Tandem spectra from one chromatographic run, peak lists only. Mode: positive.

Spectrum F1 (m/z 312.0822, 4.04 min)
m/z | 84.9598 | 92.0493 | 108.0436 | 123.0403 | 139.0072 | 154.0597 | 155.0676 | 156.0110 | 156.0759 | 157.0753 | 173.0607 | 218.0204 | 230.0791 | 245.1050
height | 4 | 10 | 46 | 4 | 5 | 12 | 7 | 40 | 100 | 5 | 5 | 6 | 5 | 4

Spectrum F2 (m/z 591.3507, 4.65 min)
m/z | 91.0506 | 117.0678 | 233.1292 | 234.1358 | 278.1900 | 279.1927 | 280.1986
height | 2 | 4 | 13 | 6 | 100 | 20 | 4

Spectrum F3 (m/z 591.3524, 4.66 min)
m/z | 149.0950 | 157.0173 | 233.1314 | 234.1363 | 278.1897 | 279.1907
height | 3 | 3 | 23 | 4 | 100 | 16

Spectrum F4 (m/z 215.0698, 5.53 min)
m/z | 71.9500 | 84.9954 | 103.0062 | 121.0167 | 123.0778 | 129.0669 | 156.0784 | 157.0860 | 168.0775 | 184.1128 | 185.1153 | 196.1122 | 212.1067 | 213.1085
height | 6 | 8 | 19 | 10 | 6 | 6 | 12 | 10 | 6 | 100 | 6 | 7 | 70 | 11

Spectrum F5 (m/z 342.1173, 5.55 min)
m/z | 184.1117 | 212.1050 | 240.0689 | 258.0813 | 268.0972 | 269.1022 | 276.0902 | 286.1088 | 298.0723 | 314.0886 | 316.0854 | 328.0996 | 334.0964 | 342.1196
height | 14 | 12 | 10 | 8 | 100 | 14 | 8 | 7 | 6 | 12 | 14 | 16 | 24 | 7

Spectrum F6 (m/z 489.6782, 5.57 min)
m/z | 268.0978 | 269.1008 | 276.0906 | 305.0810 | 314.0865 | 319.0971 | 328.1014 | 329.1040 | 333.1125 | 334.1024 | 342.1175 | 343.1192 | 388.1075 | 489.6758
height | 40 | 7 | 5 | 6 | 29 | 12 | 53 | 4 | 42 | 8 | 100 | 14 | 8 | 5

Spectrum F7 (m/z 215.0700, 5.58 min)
m/z | 97.9908 | 103.0055 | 128.0625 | 156.0853 | 184.1120 | 185.1174 | 196.1083 | 197.1142 | 212.1059 | 213.1104
height | 3 | 10 | 4 | 5 | 100 | 8 | 3 | 4 | 86 | 11

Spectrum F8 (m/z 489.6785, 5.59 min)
m/z | 268.0963 | 269.1014 | 294.1030 | 314.0884 | 319.0981 | 328.1013 | 329.1031 | 333.1139 | 334.0967 | 336.1191 | 342.1173 | 343.1206 | 371.1046 | 388.1069
height | 42 | 9 | 6 | 36 | 10 | 53 | 5 | 32 | 7 | 9 | 100 | 10 | 5 | 14

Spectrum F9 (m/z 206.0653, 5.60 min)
m/z | 184.1127
height | 100

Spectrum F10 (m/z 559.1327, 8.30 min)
m/z | 123.0405 | 137.0574 | 179.0650 | 181.0845 | 182.0882 | 193.0851 | 195.1019 | 209.0777 | 235.1285 | 239.0914 | 251.0883 | 255.1172 | 357.0677 | 559.1309
height | 5 | 7 | 4 | 7 | 5 | 6 | 4 | 4 | 5 | 5 | 4 | 5 | 4 | 100

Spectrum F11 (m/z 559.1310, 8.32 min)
m/z | 123.0381 | 123.0791 | 153.0519 | 163.0744 | 184.8900 | 237.1092 | 255.1251 | 293.1564 | 301.0578 | 309.1304 | 311.1517 | 357.0675 | 557.4175 | 559.1292
height | 6 | 3 | 3 | 3 | 2 | 5 | 5 | 3 | 2 | 3 | 3 | 3 | 3 | 100

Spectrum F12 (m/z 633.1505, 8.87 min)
m/z | 123.0384 | 137.0567 | 193.0853 | 197.0809 | 209.0797 | 211.0919 | 255.1132 | 265.1075 | 295.1479 | 307.1467 | 311.1483 | 325.1598 | 357.0708 | 633.1500
height | 6 | 7 | 6 | 5 | 4 | 4 | 4 | 3 | 3 | 4 | 6 | 3 | 4 | 100

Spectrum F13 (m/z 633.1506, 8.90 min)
m/z | 123.0431 | 137.0555 | 195.1016 | 197.0789 | 225.0569 | 235.1280 | 237.1083 | 253.0970 | 287.0132 | 301.0570 | 329.1578 | 355.0707 | 357.0696 | 633.1484
height | 5 | 3 | 4 | 3 | 2 | 2 | 3 | 3 | 3 | 2 | 4 | 2 | 5 | 100

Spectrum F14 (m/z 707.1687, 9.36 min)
m/z | 123.0406 | 165.0527 | 181.0853 | 197.0724 | 211.0945 | 237.1107 | 239.1183 | 299.0591 | 300.0786 | 329.1649 | 339.1774 | 357.0688 | 358.0706 | 707.1680
height | 4 | 3 | 3 | 3 | 2 | 4 | 2 | 2 | 2 | 3 | 2 | 4 | 2 | 100

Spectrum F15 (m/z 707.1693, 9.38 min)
m/z | 123.0413 | 137.0568 | 195.0991 | 197.0761 | 209.0773 | 223.0590 | 223.0892 | 255.1154 | 299.0645 | 355.0686 | 356.0713 | 357.0679 | 705.3768 | 707.1683
height | 3 | 2 | 3 | 3 | 2 | 2 | 2 | 2 | 2 | 3 | 2 | 3 | 3 | 100

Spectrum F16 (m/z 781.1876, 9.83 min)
m/z | 123.0425 | 137.0572 | 193.0868 | 195.0977 | 223.0906 | 237.1112 | 255.1176 | 267.1167 | 299.0583 | 351.1693 | 355.0707 | 357.0695 | 443.2248 | 781.1880
height | 5 | 7 | 3 | 4 | 3 | 5 | 3 | 4 | 3 | 3 | 5 | 4 | 3 | 100

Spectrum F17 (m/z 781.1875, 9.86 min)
m/z | 123.0410 | 137.0584 | 179.0686 | 197.0826 | 211.0968 | 253.1396 | 267.1199 | 295.1516 | 351.1826 | 357.0702 | 370.1938 | 381.1824 | 425.2138 | 781.1890
height | 8 | 12 | 5 | 6 | 6 | 5 | 6 | 8 | 4 | 6 | 4 | 4 | 6 | 100

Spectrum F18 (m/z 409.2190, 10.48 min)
m/z | 123.0395 | 179.0673 | 179.1036 | 193.0834 | 195.0970 | 223.0923 | 237.1091 | 291.1557 | 295.1483 | 335.1797 | 351.1756 | 407.1990 | 407.2417 | 409.2198
height | 30 | 61 | 30 | 27 | 30 | 23 | 100 | 25 | 27 | 17 | 35 | 28 | 17 | 46

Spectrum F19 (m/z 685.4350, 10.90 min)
m/z | 123.0417 | 179.0675 | 195.0955 | 209.0783 | 237.1083 | 267.1208 | 311.1485 | 323.1481 | 329.1581 | 369.1841 | 381.1924 | 385.1877 | 425.2124 | 685.4367
height | 3 | 3 | 3 | 3 | 3 | 3 | 3 | 3 | 3 | 3 | 3 | 3 | 3 | 100

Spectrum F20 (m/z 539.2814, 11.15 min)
m/z | 123.0408 | 137.0569 | 181.0819 | 193.0836 | 195.0985 | 221.1128 | 235.1295 | 237.1088 | 251.1244 | 277.1411 | 282.2789 | 295.1526 | 537.2626 | 539.2798
height | 40 | 20 | 34 | 29 | 25 | 20 | 27 | 34 | 29 | 18 | 100 | 37 | 34 | 25

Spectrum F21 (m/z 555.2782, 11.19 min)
m/z | 123.0402 | 181.0828 | 193.0829 | 195.0996 | 197.0769 | 209.0783 | 223.0934 | 237.1096 | 251.1250 | 255.1192 | 295.1509 | 311.1486 | 552.6334 | 555.2773
height | 81 | 64 | 51 | 89 | 62 | 72 | 48 | 100 | 74 | 48 | 71 | 45 | 47 | 56

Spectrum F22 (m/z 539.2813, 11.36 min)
m/z | 123.0405 | 181.0818 | 195.0995 | 209.0773 | 223.0964 | 237.1098 | 251.1255 | 281.2932 | 282.2785 | 283.2818 | 295.1469 | 299.3037 | 353.1902 | 537.2957
height | 13 | 7 | 6 | 6 | 6 | 14 | 6 | 14 | 100 | 21 | 9 | 15 | 6 | 6

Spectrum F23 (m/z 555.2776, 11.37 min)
m/z | 123.0409 | 137.0567 | 158.9631 | 195.0971 | 197.0790 | 209.0796 | 223.0938 | 235.1283 | 237.1068 | 251.1250 | 295.1544 | 552.6335 | 553.2568 | 555.2744
height | 76 | 52 | 40 | 41 | 52 | 44 | 38 | 40 | 100 | 48 | 75 | 34 | 33 | 36

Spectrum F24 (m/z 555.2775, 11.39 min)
m/z | 123.0409 | 137.0562 | 158.9634 | 181.0837 | 195.0963 | 197.0777 | 226.9503 | 235.1313 | 237.1076 | 251.1244 | 295.1529 | 311.1479 | 552.6354 | 553.2975
height | 69 | 53 | 29 | 37 | 38 | 43 | 37 | 35 | 100 | 43 | 44 | 29 | 38 | 35

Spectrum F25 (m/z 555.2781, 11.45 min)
m/z | 123.0413 | 179.0669 | 181.0828 | 193.0809 | 195.0977 | 197.0800 | 235.1283 | 237.1091 | 251.1245 | 295.1525 | 309.1661 | 311.1456 | 553.2642 | 553.2969
height | 95 | 33 | 69 | 35 | 43 | 52 | 41 | 100 | 38 | 58 | 35 | 36 | 37 | 40

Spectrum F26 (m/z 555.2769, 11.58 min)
m/z | 123.0407 | 158.9625 | 181.0831 | 195.0985 | 197.0775 | 209.0787 | 223.0904 | 226.9517 | 237.1077 | 251.1238 | 295.1505 | 311.1454 | 351.1746 | 553.3012
height | 95 | 46 | 89 | 55 | 40 | 47 | 42 | 43 | 100 | 62 | 66 | 45 | 51 | 44

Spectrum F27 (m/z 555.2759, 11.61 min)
m/z | 123.0419 | 137.0552 | 158.9629 | 181.0819 | 193.0825 | 195.0988 | 197.0786 | 223.0933 | 237.1099 | 251.1225 | 293.1358 | 295.1501 | 552.6382 | 553.2954
height | 74 | 38 | 41 | 60 | 46 | 57 | 49 | 41 | 78 | 43 | 38 | 100 | 53 | 54

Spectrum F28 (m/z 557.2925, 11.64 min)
m/z | 123.0412 | 158.9626 | 163.0748 | 179.0667 | 179.1031 | 181.0827 | 195.1000 | 197.0773 | 209.0767 | 226.9508 | 235.1288 | 237.1097 | 295.1523 | 555.2801
height | 76 | 50 | 33 | 39 | 42 | 93 | 72 | 43 | 40 | 37 | 31 | 100 | 42 | 33

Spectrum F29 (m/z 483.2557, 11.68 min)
m/z | 123.0407 | 137.0568 | 179.0685 | 181.0822 | 193.0826 | 195.0970 | 197.0778 | 209.0806 | 223.0930 | 237.1086 | 251.1248 | 295.1480 | 481.2691 | 483.2544
height | 60 | 28 | 39 | 57 | 38 | 33 | 31 | 31 | 32 | 100 | 31 | 44 | 30 | 39

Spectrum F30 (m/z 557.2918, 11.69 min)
m/z | 123.0403 | 137.0569 | 158.9645 | 179.0665 | 181.0835 | 195.0974 | 197.0769 | 209.0791 | 223.0946 | 237.1090 | 251.1231 | 253.1427 | 293.1353 | 295.1500
height | 100 | 41 | 45 | 38 | 65 | 56 | 38 | 42 | 37 | 89 | 53 | 42 | 45 | 38

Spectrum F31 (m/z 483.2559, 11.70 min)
m/z | 123.0405 | 179.0670 | 181.0817 | 193.0831 | 195.0985 | 197.0772 | 209.0779 | 223.0932 | 235.1297 | 237.1096 | 251.1245 | 295.1501 | 481.2454 | 483.2568
height | 58 | 43 | 36 | 35 | 39 | 22 | 22 | 32 | 44 | 100 | 23 | 45 | 29 | 30

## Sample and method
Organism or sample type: Ceratotherium simum simum
Mass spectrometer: maXis
Preparation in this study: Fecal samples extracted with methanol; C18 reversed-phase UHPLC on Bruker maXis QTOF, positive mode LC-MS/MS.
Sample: extract: methanol; material: standard mix; method: C18 UHPLC, Bruker maXis QTOF, positive mode; run type: standard
Dataset: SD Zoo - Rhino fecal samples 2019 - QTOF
